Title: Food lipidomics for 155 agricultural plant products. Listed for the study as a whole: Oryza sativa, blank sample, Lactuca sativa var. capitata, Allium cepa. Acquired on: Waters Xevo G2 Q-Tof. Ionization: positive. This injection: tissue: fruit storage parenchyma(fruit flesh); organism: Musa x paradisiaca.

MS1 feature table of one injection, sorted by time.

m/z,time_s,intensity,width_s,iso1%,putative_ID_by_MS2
948.6619,255,1.4e3,10,80,
784.5826,257,1.2e5,12,49,
743.5390,257,5.2e3,16,-,
936.6601,259,6.5e4,7,54,
630.5072,259,2.0e4,5,39,
941.6175,259,7.6e3,5,48,
746.5730,259,3.1e3,13,-,
768.5800,259,1.9e3,9,35,
742.5367,260,1.2e4,12,30,PE 36:3; C41H76NO8P [M+H]+
962.6761,262,1.3e4,12,-,
430.3789,262,4.2e3,6,-,
429.3710,262,4.2e3,9,-,
772.5927,264,1.3e4,9,42,
777.5491,264,2.5e3,4,-,
190.9590,264,1.1e3,13,-,
536.1656,265,1.9e3,7,-,
730.5284,265,1.3e3,9,-,
963.6801,266,7.5e3,10,-,
967.6300,266,6.3e3,7,46,
810.6007,266,3.3e3,10,45,
798.6090,268,1.1e4,5,44,
734.5706,268,1.9e3,15,48,
718.5387,269,4.5e3,9,49,
760.5838,270,1.0e5,11,47,PC 34:1; C42H82NO8P [M+H]+
818.6367,270,1.7e3,8,56,
770.6137,271,4.8e4,7,53,C44H84NO9+
752.6025,271,1.5e4,7,53,C44H82NO8+
792.5999,272,4.2e3,8,56,
608.5620,272,3.3e3,7,-,
632.5247,274,1.7e4,6,48,
744.5503,276,3.1e3,6,43,
615.4963,276,1.9e3,5,-,
147.9317,276,1.1e3,26,-,
786.6004,279,3.0e4,14,48,PC 36:2; C44H84NO8P [M+H]+
772.6288,279,7.1e3,5,61,
582.5086,279,4.4e3,6,-,
773.6275,279,3.9e3,7,-,
794.6131,279,1.8e3,8,53,
537.5355,281,1.8e4,5,33,
774.6076,281,2.6e3,6,-,
596.6028,281,2.2e3,5,-,
969.6555,282,1.7e3,5,-,
613.4797,286,1.0e4,7,-,
650.5685,286,6.7e3,5,42,
608.5241,288,9.0e4,6,43,
591.4969,288,1.4e4,6,42,
622.5383,288,4.8e3,8,-,
313.2743,288,4.3e3,6,23,
573.4874,288,3.9e3,11,27,
335.2570,288,3.0e3,6,-,
649.5502,288,2.8e3,6,-,
770.5714,288,2.6e3,3,26,
629.4512,288,2.4e3,7,-,
678.5704,288,1.7e3,6,-,
637.5654,288,1.5e3,11,-,
1203.9771,288,1.2e3,7,78,
782.5439,288,1.2e3,7,-,
816.6551,289,2.1e3,5,50,
623.5581,289,1.6e3,7,-,
788.5987,289,1.2e3,6,-,
639.4931,290,2.9e3,6,-,
634.5404,291,1.9e4,5,46,
617.5130,291,3.0e3,6,33,
676.5846,291,2.2e3,3,55,
813.6227,291,2.0e3,13,-,
990.7064,292,2.0e3,4,39,
995.6640,292,1.4e3,3,48,
812.6163,294,4.2e3,12,-,
391.2836,294,1.8e3,34,-,
762.5713,295,1.3e3,2,-,
610.1834,295,1.9e3,3,-,
761.5862,295,1.8e3,6,-,
589.4814,295,1.6e3,4,53,
313.2777,295,1.4e3,5,-,
599.5055,296,1.4e3,3,-,
589.4736,296,2.1e3,3,-,
639.4851,296,1.1e3,2,-,
584.5245,296,8.8e3,4,52,
313.2714,296,1.1e3,3,-,
800.6343,297,1.2e3,5,-,
798.6451,298,8.8e3,4,46,
780.6370,298,2.2e3,4,-,
784.5818,299,2.0e3,10,-,
170.1279,299,1.2e3,10,-,
820.6290,299,2.5e3,4,-,
757.5571,299,1.6e3,15,-,
781.6363,299,1.5e3,4,-,
788.6140,299,3.3e3,9,55,
147.9314,300,1.2e3,11,-,
391.2850,300,1.8e3,24,-,
708.5082,303,2.4e3,6,59,
694.4928,303,1.5e3,5,-,
796.5699,303,1.3e3,7,65,
663.4533,304,5.0e4,5,50,
680.4788,304,1.3e4,5,40,
721.5056,304,8.8e3,6,-,
722.5192,304,7.5e3,5,37,
624.5575,304,3.5e3,6,40,
631.4699,304,2.3e3,6,-,
750.5224,304,1.9e3,5,58,
1343.9368,304,1.9e3,6,-,
772.5808,304,1.7e3,5,60,
810.5818,304,1.4e3,5,41,
759.5319,304,1.2e3,6,-,
610.5401,305,5.9e4,6,45,DG 34:2; C37H68O5 [M+NH4]+
615.4963,305,8.6e3,5,-,
313.2735,305,6.8e3,5,18,
652.5855,305,4.8e3,6,46,
337.2725,305,4.2e3,4,-,
638.5726,305,2.9e3,9,-,
593.5103,305,2.6e3,6,48,
576.5079,305,2.3e3,9,-,
800.6575,307,1.3e3,4,-,
575.5029,308,4.9e3,9,-,
612.5938,308,4.5e3,6,42,
623.6246,308,2.5e3,5,-,
788.6149,308,1.5e3,8,-,
565.5654,309,1.6e4,4,39,
636.5555,309,1.0e4,5,43,
641.5092,309,1.9e3,3,30,
624.6360,309,1.5e3,4,-,
678.5976,309,1.4e3,11,-,
650.5719,310,1.2e3,4,-,
170.1303,311,1.1e3,6,-,
814.6291,311,2.5e3,12,59,
870.6212,312,1.6e3,4,-,
602.5235,312,1.4e3,1,-,
601.5203,313,2.0e3,5,-,
149.9314,313,1.2e3,5,-,
759.5733,314,1.5e3,17,-,
784.5804,315,1.2e3,5,-,
798.5997,315,2.9e3,6,50,
866.6670,316,4.0e3,5,59,
844.6871,317,1.6e4,5,52,C48H93NO10 [M+H]+
580.5445,317,6.5e3,5,41,
546.5123,317,1.4e3,4,-,
786.5949,317,1.2e3,9,-,
682.6322,317,1.2e3,5,57,
671.4164,318,1.6e3,5,52,
586.5404,319,9.6e3,4,41,
545.5059,319,2.9e3,4,-,
551.5026,319,2.8e3,8,-,
628.5917,319,1.6e3,6,65,
600.5558,319,1.1e3,5,-,
591.4949,319,1.8e3,4,-,
714.5684,319,1.1e3,3,-,
313.2734,319,3.2e3,4,-,
760.5794,319,1.7e3,10,33,
569.5169,319,1.4e3,5,27,
1018.7445,319,1.3e3,3,-,
852.6703,322,1.8e3,2,-,
188.9579,322,1.2e3,14,-,
617.5115,322,1.9e3,6,-,
614.5671,322,1.4e3,4,-,
552.5042,323,1.2e3,2,-,
612.5542,324,1.1e4,4,43,
654.6003,324,2.0e3,4,-,
626.5692,324,1.5e3,4,-,
814.6475,325,1.1e3,3,-,
826.6765,326,5.5e3,4,-,
848.6593,326,1.7e3,5,46,
846.7010,326,1.5e3,2,-,
391.2846,327,2.3e3,29,-,
827.6777,327,2.6e3,5,-,
577.5184,328,2.4e3,5,-,
170.1309,328,1.1e3,3,-,
872.6423,328,1.9e3,2,-,
756.5360,329,1.3e3,3,-,
696.6504,330,1.4e3,3,33,
873.6354,330,1.2e3,9,-,
840.6683,331,2.5e3,5,62,
812.6116,331,1.6e3,5,-,
1044.7629,331,1.3e3,2,-,
858.7023,331,1.2e4,5,55,C49H95NO10 [M+H]+
880.6848,332,2.8e3,4,54,
829.6728,332,1.6e3,3,-,
801.6223,332,2.0e3,5,-,
872.6401,332,1.8e3,4,-,
814.6293,332,1.1e3,2,-,
638.5694,332,4.1e3,5,45,
828.6709,333,3.3e3,4,-,
840.6469,333,1.6e3,3,-,
603.5291,333,1.2e3,1,-,
800.6184,334,3.4e3,6,-,
760.5796,334,1.3e3,6,-,
829.6763,334,1.3e3,3,-,
872.6346,335,1.9e3,8,-,
760.5630,336,1.2e3,3,-,
640.6220,337,4.5e3,4,45,
641.6180,337,1.4e3,3,-,
801.6288,337,1.2e3,1,-,
593.5967,338,4.1e3,4,48,
854.6862,340,1.7e4,5,53,
859.6369,340,2.9e3,5,59,
816.6717,340,2.5e3,5,-,
840.6879,341,4.0e3,5,47,
756.5400,343,1.5e3,2,-,
816.6456,343,1.2e3,6,-,
170.1293,343,1.2e3,33,-,
828.6563,343,1.2e3,6,-,
